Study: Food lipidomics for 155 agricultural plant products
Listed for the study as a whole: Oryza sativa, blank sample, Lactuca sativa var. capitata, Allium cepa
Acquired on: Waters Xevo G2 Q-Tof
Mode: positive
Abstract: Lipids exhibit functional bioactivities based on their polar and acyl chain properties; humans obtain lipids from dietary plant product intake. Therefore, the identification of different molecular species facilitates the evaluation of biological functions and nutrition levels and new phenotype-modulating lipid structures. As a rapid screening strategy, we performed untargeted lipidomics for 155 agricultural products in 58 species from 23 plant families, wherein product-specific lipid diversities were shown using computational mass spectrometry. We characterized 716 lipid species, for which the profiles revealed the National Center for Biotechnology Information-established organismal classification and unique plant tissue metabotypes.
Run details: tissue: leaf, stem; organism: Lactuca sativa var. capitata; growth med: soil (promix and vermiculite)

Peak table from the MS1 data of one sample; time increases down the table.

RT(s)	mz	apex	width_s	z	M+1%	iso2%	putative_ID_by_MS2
153	678.470	3.5e3	8	1	37	-
153	757.462	3.1e3	5	1	33	-
153	824.551	2.3e3	11	-	-	-
153	840.541	1.9e3	11	-	-	-
154	599.407	4.5e3	9	-	-	-
154	617.419	1.6e3	9	-	-	-
155	828.538	1.6e4	7	1	41	12
155	636.423	3.7e3	6	1	45	-
155	1077.562	2.0e3	7	-	-	-
155	798.493	1.6e3	5	-	-	-
157	1077.229	3.3e3	6	1	37	-
158	786.491	2.0e4	5	1	49	14
162	601.423	3.2e5	5	1	43	9	C40H57O4+
162	491.348	2.5e3	9	-	-	-
162	733.464	2.5e3	5	1	38	19
162	1071.892	2.4e3	3	3	116	-
162	221.154	2.0e3	5	-	-	-
163	228.196	8.1e3	5	-	-	-
163	986.604	5.4e3	5	1	42	21
163	211.170	1.6e3	3	-	-	-
163	193.158	1.6e3	4	-	-	-
163	602.348	1.6e3	6	-	-	-
166	804.539	8.8e3	6	1	45	12
166	842.548	3.6e3	7	1	55	19
167	762.490	3.0e4	4	1	44	12
167	284.294	2.1e4	4	1	22	2
167	801.513	2.2e3	6	-	-	-
170	822.559	2.1e3	8	-	-	-
170	311.238	2.0e3	4	-	-	-
170	1071.568	1.7e3	4	3	170	-
171	228.197	5.1e3	7	-	-	-
172	567.420	1.6e3	5	1	49	-
172	601.352	1.6e3	5	-	-	-
173	848.583	6.3e3	8	1	54	-
173	970.615	1.7e3	8	1	50	-
174	806.540	8.3e3	8	-	-	-
176	1066.234	2.3e3	5	3	138	-
176	818.564	1.7e3	5	-	-	-
177	824.555	2.2e4	5	1	49	14
177	776.510	9.1e3	4	1	48	15
177	807.545	4.4e3	9	-	-	-
177	829.511	2.9e3	6	-	-	-
177	811.503	1.8e3	6	-	-	-
178	773.521	8.4e3	5	1	34	-
178	611.469	7.0e3	7	1	58	-
178	809.565	3.3e3	3	1	28	-
178	789.523	2.7e3	7	-	-	-
178	812.547	2.2e3	7	-	-	-
179	813.522	3.2e3	7	-	-	-
179	789.516	2.6e3	6	-	-	-
180	779.519	1.7e3	13	-	-	-
181	441.794	1.6e3	13	-	-	-
182	441.798	1.7e3	7	2	83	-
182	601.425	8.1e4	8	1	39	10	C40H57O4+
182	585.430	1.1e4	10	-	-	-
184	585.428	3.1e4	8	1	41	10
184	808.550	2.8e4	11	-	-	-
184	850.595	2.5e4	6	1	44	16
184	584.420	1.2e4	8	-	-	-
184	434.805	7.2e3	9	2	56	-
184	442.803	4.6e3	9	2	36	-
184	433.797	3.5e3	7	2	47	-
184	599.410	3.3e3	7	-	-	-
186	810.558	4.6e3	7	-	-	-
186	421.781	3.0e3	6	2	46	-
186	351.271	1.8e3	15	-	-	-
186	822.559	1.6e3	13	1	36	-
188	391.284	4.9e4	8	1	29	5
188	149.024	1.5e4	6	1	9	-
188	279.160	8.8e3	9	1	13	-
188	167.035	8.8e3	6	1	11	-
188	209.082	3.0e3	8	-	-	-
188	568.426	2.0e3	8	1	27	-
188	251.128	1.6e3	8	-	-	-
190	424.790	1.9e3	6	2	65	-
190	395.367	7.5e3	5	1	33	-
190	592.460	5.4e3	3	-	-	-
190	755.521	3.2e3	8	-	-	-
190	796.546	2.1e3	7	-	-	-
190	814.557	2.1e3	10	1	56	49
190	772.549	1.9e3	7	1	32	-
190	565.404	1.8e3	7	1	51	-
191	800.541	2.3e3	7	-	-	-
193	856.524	1.6e5	5	1	52	20	SQDG 36:6, C45H74O12S [M+NH4]+
193	826.594	1.8e4	7	1	50	15
193	430.802	5.7e3	6	2	54	-
193	807.533	2.0e3	11	-	-	-
194	784.548	4.6e4	5	1	49	13
194	779.521	7.5e3	6	1	51	14
194	409.780	5.3e3	5	2	49	-
194	339.270	4.5e3	5	2	52	-
194	401.782	3.9e3	5	2	36	-
194	422.806	3.6e3	8	-	-	-
195	383.368	1.0e4	5	-	-	-
195	312.326	6.1e3	5	-	-	-
195	580.455	6.0e3	3	-	-	-
195	927.588	4.3e3	4	-	-	-
197	395.368	1.3e4	5	1	25	-
197	592.457	1.2e4	4	1	38	-
197	852.614	2.5e3	18	1	50	-
197	790.562	2.4e3	15	-	-	-
197	834.530	2.0e3	5	-	-	-
199	738.506	1.0e4	5	1	46	-	C41H72NO8P [M+H]+
199	772.543	2.1e3	11	-	-	-
200	338.341	1.9e5	6	1	26	-	C22H44NO+
200	425.798	5.7e3	10	2	44	-
201	334.266	3.3e3	8	-	-	-
201	818.555	1.8e3	7	-	-	-
201	577.444	1.7e3	4	-	-	-
201	750.504	1.6e3	10	-	-	-
203	858.537	8.1e4	11	1	50	20
203	397.382	5.6e4	7	-	-	-
203	594.471	3.7e4	7	1	20	-	C35H64NO6+
203	940.592	1.5e4	7	-	-	-
203	595.474	1.4e4	17	-	-	-
203	755.521	9.8e3	7	1	49	-
205	969.556	2.7e3	6	-	-	-
207	568.427	5.6e4	11	-	-	-
207	953.564	4.4e4	8	-	-	-
207	569.432	4.2e4	8	1	20	-
207	740.523	1.5e4	8	1	59	-
207	549.409	9.0e3	8	1	40	-
207	567.419	8.5e3	17	-	-	-
207	459.362	3.9e3	6	-	-	-
207	429.314	3.4e3	10	1	26	-
209	551.424	2.7e5	8	1	43	11
209	834.540	1.2e5	6	1	47	-
209	724.490	3.8e4	6	-	-	-	C40H71NO8P+
209	533.414	1.4e4	8	1	35	-
209	765.526	6.5e3	8	-	-	-
209	596.475	4.6e3	13	-	-	-
209	345.258	3.6e3	13	-	-	-
209	627.472	2.0e3	11	-	-	-
209	306.282	2.0e3	8	-	-	-
209	411.305	1.5e3	6	-	-	-
212	955.619	6.7e5	11	-	-	-
212	957.624	5.5e4	11	-	-	-
212	614.485	2.0e4	13	-	-	-
212	776.537	6.9e3	7	-	-	-
212	995.649	3.9e3	11	1	65	-
212	752.525	3.4e3	11	-	-	-
212	757.526	3.3e3	11	-	-	-
212	413.318	2.5e3	13	-	-	-
214	760.512	1.2e5	7	1	45	-
214	571.472	8.2e4	7	1	40	-
214	743.486	6.7e4	11	1	43	-
214	833.516	3.2e3	11	-	-	-
216	778.538	5.0e5	8	1	48	14	C44H76NO8P [M+H]+
216	930.617	4.9e4	6	-	-	-
216	1523.037	1.5e4	6	-	-	-
218	573.487	8.7e4	18	1	39	-
218	745.501	6.8e4	15	1	42	-	C40H73O10P [M+H]+
218	763.532	5.5e4	13	1	26	-
218	737.495	1.5e4	8	-	-	-
218	790.548	4.8e3	8	-	-	-
218	1508.034	4.6e3	13	1	49	-
218	547.475	3.5e3	10	-	-	-
220	726.507	1.0e5	10	1	47	22	C40H73NO8P+
220	836.550	7.6e4	10	-	-	-
220	597.488	2.3e4	8	1	43	23
220	766.543	1.7e4	8	1	76	-
220	1488.025	9.7e3	15	-	-	-
220	710.483	9.2e3	8	-	-	-
220	533.414	8.9e3	8	-	-	-
220	1471.008	3.8e3	13	-	-	-
220	701.505	2.2e3	13	-	-	-
220	550.416	1.9e3	8	-	-	-
222	956.633	2.6e5	9	1	58	19
222	754.538	4.8e4	9	1	49	-
222	552.428	4.7e4	11	-	-	-
222	700.490	2.6e4	9	1	36	-
222	577.507	4.0e3	17	-	-	-
222	1463.019	2.9e3	9	1	62	-
224	430.377	3.9e3	18	-	-	-
224	1475.027	2.4e3	13	-	-	-
224	1501.068	1.5e3	13	-	-	-
227	792.563	2.3e6	9	1	49	14
227	613.483	2.9e5	7	-	-	-	C39H64O5 [M+H]+
227	1569.106	1.1e5	9	-	-	-
227	615.490	3.1e4	7	-	-	-
227	335.258	2.6e4	11	-	-	-
227	595.471	1.7e4	13	1	36	-
227	1540.083	1.7e4	11	-	-	-
227	833.592	1.6e4	11	-	-	-
227	757.527	1.1e4	7	-	-	-
227	337.272	5.5e3	9	-	-	-
229	780.554	5.6e5	9	1	47	-	C44H78NO8P [M+H]+
229	738.509	1.2e5	8	1	51	-	PE 36:5, C41H72NO8P [M+H]+
229	764.545	8.2e4	6	1	45	-
229	575.503	7.2e4	13	1	41	-
229	747.518	5.1e4	9	1	48	11
229	702.508	4.2e4	11	1	43	-
229	1465.039	2.1e4	11	1	84	59
229	1477.041	1.3e4	7	1	82	17
229	1527.069	1.3e4	9	1	94	40
229	1486.026	1.1e4	17	-	-	-
229	685.480	1.0e4	8	1	31	-
229	743.539	8.8e3	11	-	-	-
229	862.577	6.0e3	7	-	-	-
229	1476.026	4.3e3	13	-	-	-
229	1431.991	2.4e3	19	-	-	-
231	932.632	5.5e5	6	1	53	18
231	728.523	7.0e4	8	1	45	-
231	1491.050	3.0e4	8	1	86	42
231	730.537	2.6e4	8	1	32	-
231	549.489	1.7e4	11	1	40	-
231	599.503	1.6e4	6	1	40	-
231	711.496	1.4e4	13	1	43	-
231	1450.017	4.1e3	6	-	-	-
231	1453.038	2.2e3	11	-	-	-
231	1461.006	1.6e3	17	-	-	-
233	958.648	1.1e5	6	1	57	-
233	716.567	1.0e5	13	-	-	-	C40H77NO9 [M+H]+
233	768.562	8.3e4	8	-	-	-
233	554.515	1.7e4	13	-	-	-
233	429.372	1.4e4	15	-	-	-
233	807.571	2.2e3	13	-	-	-
235	1441.026	1.0e4	9	1	80	-
235	1479.067	5.2e3	11	-	-	-
235	808.550	2.4e3	18	1	51	-
235	1417.028	2.2e3	9	-	-	-
235	334.266	1.9e3	9	-	-	-
237	756.553	9.4e5	9	1	46	12	PC 34:3, C42H78NO8P [M+H]+
237	1538.122	3.0e4	7	1	96	45
237	1513.112	1.2e4	7	-	-	-
237	723.517	1.1e4	9	-	-	-
237	1505.088	6.8e3	13	1	78	40
237	1561.128	5.6e3	13	1	57	-
237	597.485	4.0e3	7	-	-	-
237	908.631	3.1e3	11	-	-	-
237	1437.029	2.2e3	9	-	-	-
240	782.569	1.1e6	9	1	47	13
240	794.578	3.9e5	7	-	-	-
240	714.507	1.1e5	7	1	47	-	PE 34:3, C39H72NO8P [M+H]+
240	704.522	1.0e5	9	1	46	11	C38H75NO8P+
240	796.584	6.0e4	7	1	18	-
240	1469.063	5.4e4	9	1	93	49
240	577.518	3.4e4	7	1	38	-
240	744.553	3.0e4	11	-	-	-
240	766.559	2.7e4	7	1	43	-
240	1443.046	2.0e4	11	1	81	39
240	1523.092	1.6e4	7	1	51	-
240	1481.058	1.6e4	13	-	-	-
240	749.533	1.5e4	7	1	40	-
240	1564.137	1.4e4	9	1	96	-
240	1496.077	1.4e4	11	-	-	-
240	1454.036	9.9e3	9	-	-	-
240	1517.067	9.2e3	9	1	89	-
240	777.549	5.2e3	18	-	-	-
240	1531.104	5.0e3	9	-	-	-
240	1489.058	4.1e3	13	-	-	-
240	1483.070	4.1e3	9	-	-	-
240	1456.043	3.4e3	9	1	32	-
240	1485.072	1.6e3	17	-	-	-
242	740.522	2.3e5	13	-	-	-	PE 36:4, C41H74NO8P [M+H]+
242	687.497	2.4e4	9	1	42	9
242	1427.020	1.3e4	9	1	89	50
242	946.650	4.9e3	9	-	-	-
242	841.622	1.5e3	9	-	-	-
244	934.647	2.9e5	8	1	54	18
244	732.553	5.5e4	15	1	44	-
244	730.538	1.6e4	10	1	23	-
244	593.514	1.1e4	11	-	-	-
244	601.518	4.7e3	6	-	-	-
244	1419.050	1.9e3	13	-	-	-
246	808.585	2.4e4	6	1	53	12
246	690.511	4.6e3	8	-	-	-
246	322.264	3.1e3	21	-	-	-
246	713.512	2.0e3	10	-	-	-
246	903.563	1.9e3	15	1	32	-
246	425.801	1.7e3	10	-	-	-
248	770.576	8.2e4	8	1	50	12
248	1540.136	1.1e4	8	1	76	-
248	1446.070	4.7e3	13	-	-	-
248	1512.117	4.3e3	6	-	-	-
248	1515.121	4.1e3	11	-	-	-
248	758.385	3.6e3	15	-	-	-
250	758.569	1.9e6	9	1	46	11	PC 34:2, C42H80NO8P [M+H]+
250	1516.135	8.9e4	9	-	-	-
250	1474.089	6.5e4	7	1	90	42
250	1518.143	4.1e4	11	-	-	-
250	591.498	1.4e4	6	-	-	-
250	816.623	4.9e3	17	1	54	-
250	759.451	3.5e3	13	-	-	-
250	850.595	2.1e3	28	1	42	19
252	716.522	4.7e5	9	1	43	11	PE 34:2, C39H74NO8P [M+H]+
252	796.593	2.4e5	11	1	51	-
252	1432.044	5.0e4	9	1	89	41
252	961.666	2.7e4	13	-	-	-
252	1495.086	1.5e4	13	1	82	-
252	1537.133	7.6e3	9	1	105	-
252	1499.122	2.2e3	23	-	-	-
255	1542.146	1.2e4	13	1	84	37
255	1500.103	9.5e3	9	1	76	37
255	951.585	4.6e3	11	-	-	-
255	1447.081	4.0e3	13	1	112	46
255	1458.050	3.3e3	11	-	-	-
255	1459.085	1.9e3	13	-	-	-
257	784.583	3.5e5	13	1	49	14
257	742.537	4.9e4	9	1	45	-	PE 36:3, C41H76NO8P [M+H]+
257	706.537	1.4e4	9	1	50	-
257	577.518	9.5e3	9	1	40	-
257	746.572	8.6e3	11	1	43	-
257	1568.164	3.5e3	11	-	-	-
257	1473.085	2.8e3	28	-	-	-
259	937.665	1.8e4	6	-	-	-
259	631.514	1.2e4	8	-	-	-
259	579.531	3.6e3	8	-	-	-
259	923.519	3.3e3	10	1	81	-
259	939.512	3.3e3	6	-	-	-
259	712.494	1.6e3	6	-	-	-
261	768.556	1.2e4	6	-	-	-
261	429.372	9.1e3	10	-	-	-
261	733.557	7.2e3	10	-	-	-
261	551.424	4.7e3	11	-	-	-
261	925.529	4.0e3	11	1	72	-
261	603.532	3.5e3	9	1	58	-
261	826.591	1.7e3	15	-	-	-
263	772.591	1.1e5	9	1	49	15
263	810.601	3.2e4	11	1	56	25	PC 38:4, C46H84NO8P [M+H]+
263	734.567	1.1e4	9	1	33	-
263	313.274	5.0e3	11	-	-	-
263	445.368	1.8e3	13	-	-	-
265	962.677	5.1e4	9	1	56	-
268	907.522	4.2e5	10	1	72	40
268	798.607	5.3e4	10	1	58	16
268	620.530	2.9e3	8	-	-	-
270	906.516	1.1e4	15	-	-	-
270	718.536	6.8e3	12	-	-	-
270	569.435	4.4e3	15	1	49	-
270	905.506	3.5e3	14	-	-	-
270	568.430	1.9e3	12	-	-	-
271	760.584	1.7e5	14	1	47	13	PC 34:1, C42H82NO8P [M+H]+
273	632.524	6.6e4	8	1	43	-	DG 36:5, C39H66O5 [M+NH4]+
273	964.587	8.1e3	9	1	38	-
273	616.502	3.3e3	7	-	-	-
276	744.553	2.2e4	9	1	47	15
276	968.552	9.5e3	14	1	40	19
277	597.482	1.9e3	9	-	-	-
279	786.600	2.0e5	10	1	51	15	C44H85NO8P+
279	770.568	6.2e3	10	-	-	-
279	968.541	4.8e3	14	1	79	37
279	844.652	1.8e3	9	1	37	-
279	808.574	1.7e3	8	-	-	-
280	812.615	2.2e4	14	1	55	-	PC 38:3, C46H86NO8P [M+H]+
280	814.629	1.2e4	12	1	42	22
280	774.606	1.2e4	7	1	50	13
282	965.701	1.6e3	7	-	-	-
284	907.521	9.6e4	7	1	75	44
284	905.576	3.0e3	7	-	-	-
284	626.569	2.8e3	11	-	-	-
284	816.576	1.7e3	10	-	-	-
288	608.524	6.1e4	8	1	41	10
288	816.653	5.5e4	10	1	43	-
288	429.370	9.3e3	16	1	33	-
288	800.623	8.8e3	10	1	49	17
288	591.496	8.8e3	10	1	48	-
288	335.261	1.7e3	13	-	-	-
290	634.539	1.0e5	13	1	43	8
290	617.512	1.1e4	9	1	36	10
290	842.669	1.0e4	8	-	-	-
290	429.374	8.0e3	13	1	38	-
290	596.521	7.0e3	6	-	-	-
290	337.273	4.5e3	9	-	-	-
290	573.487	4.3e3	11	-	-	-
292	599.500	5.2e3	10	1	51	-
292	445.367	3.4e3	13	1	35	-
293	903.566	3.7e3	9	-	-	-
295	891.525	2.3e4	7	1	79	43
295	451.358	6.2e3	6	-	-	-
295	890.522	4.5e3	8	-	-	-
295	423.419	2.3e3	6	-	-	-
295	949.591	1.5e3	6	1	59	-
296	896.674	2.5e3	10	-	-	-
296	800.632	2.0e3	10	-	-	-
299	788.615	1.9e4	12	1	49	14	PC 36:1, C44H86NO8P [M+H]+
300	783.571	2.5e3	18	-	-	-
302	909.531	8.4e3	9	1	80	-
302	830.671	7.8e3	6	1	47	-
302	908.526	3.9e3	15	-	-	-
302	907.530	2.4e3	14	-	-	-
303	610.539	2.8e5	7	1	41	9
303	313.274	2.9e4	7	-	-	-
303	663.453	2.9e4	5	1	45	11	Tris(2,4-di-tert-butylphenyl)phosphate, C42H63O4P [M+H]+
303	337.274	1.9e4	7	-	-	-
303	593.513	1.2e4	7	-	-	-
303	680.480	1.0e4	7	1	44	-
303	772.582	9.4e3	10	1	47	15
303	615.496	8.3e3	8	-	-	-
303	652.582	5.2e3	7	1	38	-
303	721.503	4.4e3	7	-	-	-
303	263.236	3.9e3	6	-	-	-
303	551.424	3.3e3	11	-	-	-
305	925.535	4.5e3	8	-	-	-
305	927.520	1.7e3	9	-	-	-
308	575.503	3.4e4	10	1	44	9
308	636.556	1.7e4	6	1	43	-
308	814.631	1.3e4	8	-	-	-	PC 38:2, C46H88NO8P [M+H]+
308	569.434	2.2e3	14	-	-	-
308	926.516	1.6e3	12	-	-	-
